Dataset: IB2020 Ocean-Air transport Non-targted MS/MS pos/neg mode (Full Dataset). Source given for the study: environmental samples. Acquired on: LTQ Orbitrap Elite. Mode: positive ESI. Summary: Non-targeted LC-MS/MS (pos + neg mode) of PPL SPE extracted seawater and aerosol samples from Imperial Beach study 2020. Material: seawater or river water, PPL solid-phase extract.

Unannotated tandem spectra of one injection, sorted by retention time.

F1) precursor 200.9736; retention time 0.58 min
strong (>30%): 80.9472 82.9442
weak (<5%): 52.0293 73.0173 74.9281 80.9235 84.0528 95.9557 140.9026 142.9004 152.0665

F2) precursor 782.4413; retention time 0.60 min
strong (>30%): 254.8223 256.8193 258.8165 314.7773 372.7361
medium (5-30%): 80.9472 82.9442 196.8640 198.8611 200.8581 312.7806 316.7744 370.7386 374.7323 376.7275 430.6946 432.6906 490.6508

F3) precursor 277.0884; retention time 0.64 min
strong (>30%): 277.0871
weak (<5%): 115.0358 144.1010 185.0416 190.1072 206.1018 259.1072 260.1268

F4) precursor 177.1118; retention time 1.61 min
strong (>30%): 160.0748
medium (5-30%): 89.0590 149.0116 167.0222
weak (<5%): 105.0701 121.0646 121.1011 131.0857 133.0858 135.0438 135.0805 149.0230 149.0595 149.0705 149.0957 159.0443 159.0803 159.0916

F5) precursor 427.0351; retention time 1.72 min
strong (>30%): 269.1119 427.0341
medium (5-30%): 271.1275 299.1217 300.1302
weak (<5%): 213.0862 241.1175 244.0802 253.1169 283.1278 285.1064 363.1156 381.1257 391.1087 409.1166 409.1574 409.2311 412.0078

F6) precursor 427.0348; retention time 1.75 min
strong (>30%): 269.1117 427.0336
medium (5-30%): 271.1274 285.1055 299.1221 300.1297
weak (<5%): 212.0542 213.0856 239.1011 241.1175 244.0804 253.1164 257.0755 283.1261 363.1186 391.1100 409.1217 412.0118

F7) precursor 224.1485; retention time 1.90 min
strong (>30%): 178.0851 196.0965 206.0788 206.1155
medium (5-30%): 96.0628 97.0712 150.0906 162.0543 164.0698 164.1065 178.0493 178.1222 182.0802 188.1058 192.0651 192.1015 196.0590 206.0431

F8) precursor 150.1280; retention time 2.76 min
strong (>30%): 91.0535 119.0848 150.1269

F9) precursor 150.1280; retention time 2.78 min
strong (>30%): 91.0536 119.0848 150.1269
weak (<5%): 122.0310

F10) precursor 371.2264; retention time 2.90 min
strong (>30%): 371.2317
weak (<5%): 102.9901 133.8919 148.9799 241.0444 353.0797

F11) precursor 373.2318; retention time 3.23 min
strong (>30%): 89.0591 133.0851 134.0892 355.1262
medium (5-30%): 90.0627 135.0904

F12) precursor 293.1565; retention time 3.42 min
strong (>30%): 171.1199 293.1559
medium (5-30%): 172.1232 275.1458
weak (<5%): 105.0328 127.1302 153.1094 262.1060

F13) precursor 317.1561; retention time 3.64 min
strong (>30%): 219.1368 243.1017 257.0912 257.1173 271.1027 271.1331 279.2057 285.1220 289.1161 299.0995 299.1323 299.1628
medium (5-30%): 215.1050 225.1255 229.0849 229.1191 243.1337 285.0863

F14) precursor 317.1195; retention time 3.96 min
strong (>30%): 317.1201
medium (5-30%): 317.1534

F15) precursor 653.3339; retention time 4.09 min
strong (>30%): 653.3319

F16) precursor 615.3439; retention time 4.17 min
strong (>30%): 615.3428
medium (5-30%): 614.3403

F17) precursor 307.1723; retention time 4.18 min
strong (>30%): 185.1356 307.1717
medium (5-30%): 186.1389
weak (<5%): 85.0834 105.0328 153.1096 275.1458

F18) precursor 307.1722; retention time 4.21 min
strong (>30%): 185.1357 307.1720
medium (5-30%): 186.1390
weak (<5%): 85.0834 105.0329 153.1096 275.1460

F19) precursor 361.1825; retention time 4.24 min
strong (>30%): 361.1458 361.1818

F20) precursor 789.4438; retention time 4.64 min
strong (>30%): 789.4416
weak (<5%): 789.5646 789.6235

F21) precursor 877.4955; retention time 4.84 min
strong (>30%): 877.4920
weak (<5%): 877.6382 877.7045

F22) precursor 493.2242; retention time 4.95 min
strong (>30%): 493.2190
weak (<5%): 179.1067 449.1737 461.1371 475.1577

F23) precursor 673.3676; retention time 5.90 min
strong (>30%): 176.1061 585.3502 673.3662
medium (5-30%): 206.1163 234.1117 586.3529
weak (<5%): 83.0493 177.1115 182.8435 184.0733 216.1015 279.9152 300.7263 316.8151 467.1855 497.2442 521.3076

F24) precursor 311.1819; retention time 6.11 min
strong (>30%): 311.1814
medium (5-30%): 203.1532
weak (<5%): 148.0748 191.1055 202.1443 223.1118 233.1154 237.1301 251.1108 251.1448 252.1373 255.0999 265.1221 265.1622 269.1529 283.1292 283.1663 293.1559

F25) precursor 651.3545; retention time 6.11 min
strong (>30%): 50.9100 78.8937 81.9733 87.8725 164.0569 167.0687 184.0722 215.9476 221.0305 272.7015 307.0518 571.2969

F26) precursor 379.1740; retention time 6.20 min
strong (>30%): 379.1701
medium (5-30%): 235.1310 245.1155 255.1353 259.1319 273.1461 283.1324 287.1246 287.1652 301.1434 315.1596 319.1548 329.1378 333.1723 343.1539 347.1501 361.1638 361.2017

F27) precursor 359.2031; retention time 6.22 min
strong (>30%): 359.2018
weak (<5%): 341.1728

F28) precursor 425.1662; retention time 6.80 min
strong (>30%): 207.0904 365.1461
medium (5-30%): 173.0643 192.0795 231.1359 235.0962 323.1359 341.1765 379.1473 383.1570 407.1510
weak (<5%): 109.0641 208.0935 258.1010 337.1473 389.1461 393.1479 407.2159

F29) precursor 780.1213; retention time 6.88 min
strong (>30%): 184.0723
medium (5-30%): 104.1062 524.3185
weak (<5%): 86.0956 89.0590 124.9988 215.1280 216.1303 258.1084 506.3088 652.2214

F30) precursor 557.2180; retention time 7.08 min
strong (>30%): 281.0976 299.1079 367.1338 385.1442 453.1698 471.1801 557.2128
medium (5-30%): 195.0613 213.0716 234.1103
weak (<5%): 107.0843 119.0841 137.0581 161.0947 173.0942 177.0894 184.0714 239.1784

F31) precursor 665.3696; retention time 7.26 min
strong (>30%): 665.3745
medium (5-30%): 99.8928 101.8486 133.1007 165.0907 168.8413 288.1636 300.0399 353.1760 375.7128 492.9197 537.2261
weak (<5%): 60.9751 298.3364

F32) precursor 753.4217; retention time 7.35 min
strong (>30%): 753.4240
medium (5-30%): 184.0723 215.0995 274.8117 543.3732 592.2773
weak (<5%): 115.0499 118.8689 125.9645 126.1313 134.9745 202.8720 274.2657 342.2208 386.6632 470.3821 562.3394 708.8703

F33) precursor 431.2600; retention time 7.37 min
strong (>30%): 431.2552
weak (<5%): 109.0638 133.0999 151.0741 177.0896 203.1050 279.1346 303.1534 339.1553 353.1709 367.1858 371.1806 385.1958 387.1713 387.2100 399.1365 399.1814 413.1916

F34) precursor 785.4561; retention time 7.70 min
strong (>30%): 707.4205 725.4331 785.4553
medium (5-30%): 184.0725 671.3892 689.4033 708.4279 726.4398 767.4468
weak (<5%): 62.9535 98.0958 129.9855 248.1963 297.1476 529.3454 749.4183 768.4406 773.2620

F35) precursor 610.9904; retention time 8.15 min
strong (>30%): 56.9760 89.0760 91.8611 119.0850 135.0385 135.0792 161.0947 184.0717 213.0901 291.7933 431.1380 467.4604 476.8275 529.2933 533.4849

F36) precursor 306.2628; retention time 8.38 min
strong (>30%): 231.9599 260.2015 268.2981 274.1444 274.1830 288.1630 294.0471
medium (5-30%): 76.0946 107.0863 137.0666 152.0334 214.7522 221.7711 246.1877

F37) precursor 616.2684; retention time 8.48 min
strong (>30%): 236.1476 470.3440 488.3549
medium (5-30%): 153.1261 185.1521 452.3315 557.1553 616.2691
weak (<5%): 59.0490 89.0587 92.0214 104.1061 115.0750 117.0898 147.1159 163.1111 184.0721 518.3684

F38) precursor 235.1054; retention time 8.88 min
strong (>30%): 151.0382 235.1050
medium (5-30%): 111.0530
weak (<5%): 152.0415

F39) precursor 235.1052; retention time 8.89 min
strong (>30%): 151.0383 235.1050
medium (5-30%): 111.0530
weak (<5%): 152.0416

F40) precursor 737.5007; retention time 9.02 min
strong (>30%): 737.4983
weak (<5%): 184.0724

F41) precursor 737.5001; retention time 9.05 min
strong (>30%): 737.4980
weak (<5%): 184.0720

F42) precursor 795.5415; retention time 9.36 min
strong (>30%): 795.5397
weak (<5%): 104.1058 184.0721

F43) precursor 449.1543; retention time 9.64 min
strong (>30%): 403.1212 421.1321 426.1375 444.1484
medium (5-30%): 95.0848 136.9989 155.0095 313.2723 383.0962 408.1263 449.1516
weak (<5%): 81.0693 109.1002 145.1011 211.0360 365.0818 385.1079 431.2946

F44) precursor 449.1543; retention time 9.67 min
strong (>30%): 403.1212 421.1323 426.1375 444.1483
medium (5-30%): 383.0952 408.1252 449.1564
weak (<5%): 83.0851 95.0848 109.1003 121.1008 133.1006 147.1159 155.0098 321.2015 365.0835 381.0775 385.1087

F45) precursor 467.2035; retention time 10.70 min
strong (>30%): 198.9634 242.9530 311.0878 355.0774 467.2017
medium (5-30%): 312.0911 356.0807
weak (<5%): 62.9811 199.9658 224.9429 243.9560 337.0681

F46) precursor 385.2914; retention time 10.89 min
strong (>30%): 385.1426 385.2901
weak (<5%): 383.9986 384.1340 385.1028

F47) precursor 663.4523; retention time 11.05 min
strong (>30%): 663.4607
medium (5-30%): 265.0230 616.6260
weak (<5%): 117.9203 122.8911 170.9377 177.8581 182.0837 185.8584 236.0748 238.9680 336.1458 366.8828 412.3148 468.3653 593.7357

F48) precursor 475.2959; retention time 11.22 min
strong (>30%): 265.0606 335.1386 405.2145
medium (5-30%): 63.9552 72.0142 77.9755 95.9091 128.0514 237.9227 422.7234 456.2376 456.6608

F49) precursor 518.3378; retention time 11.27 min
strong (>30%): 376.3161 390.3313 475.2059
medium (5-30%): 221.2471 336.3222 368.3513 371.2430 405.2148 489.2212 490.2229 503.2401
weak (<5%): 55.9651 61.0781 71.0610 107.9877 117.0549 131.0949 266.1344

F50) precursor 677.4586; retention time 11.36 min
strong (>30%): 421.2170 489.3520 677.4508
medium (5-30%): 195.0989 211.0934 227.1273 467.3676 505.3469
weak (<5%): 75.0935 111.9685 139.8431 220.9765 249.1080 446.7378 474.3772 483.3671 557.3925 642.7953

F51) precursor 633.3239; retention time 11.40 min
strong (>30%): 633.3228
weak (<5%): 181.0821 377.1920 405.2190 407.2509 461.3134 475.3376 513.3726 514.3739 546.4028

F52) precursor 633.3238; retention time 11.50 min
strong (>30%): 633.3217
weak (<5%): 224.9614 254.2477 331.2671 407.2494 464.0005 482.2616 513.3715

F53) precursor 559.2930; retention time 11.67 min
strong (>30%): 559.2915

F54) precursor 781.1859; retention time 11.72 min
strong (>30%): 781.1824
medium (5-30%): 550.1590
weak (<5%): 58.9695 68.9371 82.0424 100.8929 149.1009 166.9698 199.2259 257.2068 260.8345 277.9762 284.7119 427.0738 439.4056 522.5922 595.9314 689.9955

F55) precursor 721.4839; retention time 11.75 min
strong (>30%): 469.2740 493.2741 721.4815
medium (5-30%): 285.2393 397.2726 467.2584 495.2853
weak (<5%): 97.0281 135.1161 211.2056 221.9771 243.0843 248.9636 283.2268 309.2416 471.2926 559.4329 716.1707

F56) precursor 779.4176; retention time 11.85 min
strong (>30%): 779.4121
medium (5-30%): 469.2721
weak (<5%): 71.9555 89.9786 91.0131 94.8985 176.8593 301.6913 318.6649 328.8632 331.3439 490.8333 494.3571 522.0489 629.6503 766.6684

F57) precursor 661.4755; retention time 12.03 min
strong (>30%): 661.4706
medium (5-30%): 421.2649 435.2800 574.4390
weak (<5%): 128.0315 158.2046 327.1559 334.2327 380.1417 385.1753 403.2536 405.2206 435.3207 467.3701 489.3567 556.4254 570.4484 643.4572

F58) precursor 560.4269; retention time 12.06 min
strong (>30%): 560.4250
medium (5-30%): 320.2179
weak (<5%): 77.8819 80.0058 98.9665 106.8831 132.0572 136.9184 158.0957 235.1475 262.8457 334.2359 386.1801 439.2594

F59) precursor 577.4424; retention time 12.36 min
strong (>30%): 405.2234 577.4454
medium (5-30%): 175.0092 325.1607 383.2405 447.3047
weak (<5%): 80.9952 98.0281 192.9948 224.2242 238.9547 247.9910 274.2331 297.1721 330.0600 410.8877 425.3244 490.2202

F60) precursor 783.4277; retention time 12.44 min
strong (>30%): 555.2175 783.4245
medium (5-30%): 270.9842 273.1786 329.0254 556.2209
weak (<5%): 230.9915 274.1814 288.9953 307.2228 453.2802 557.2181
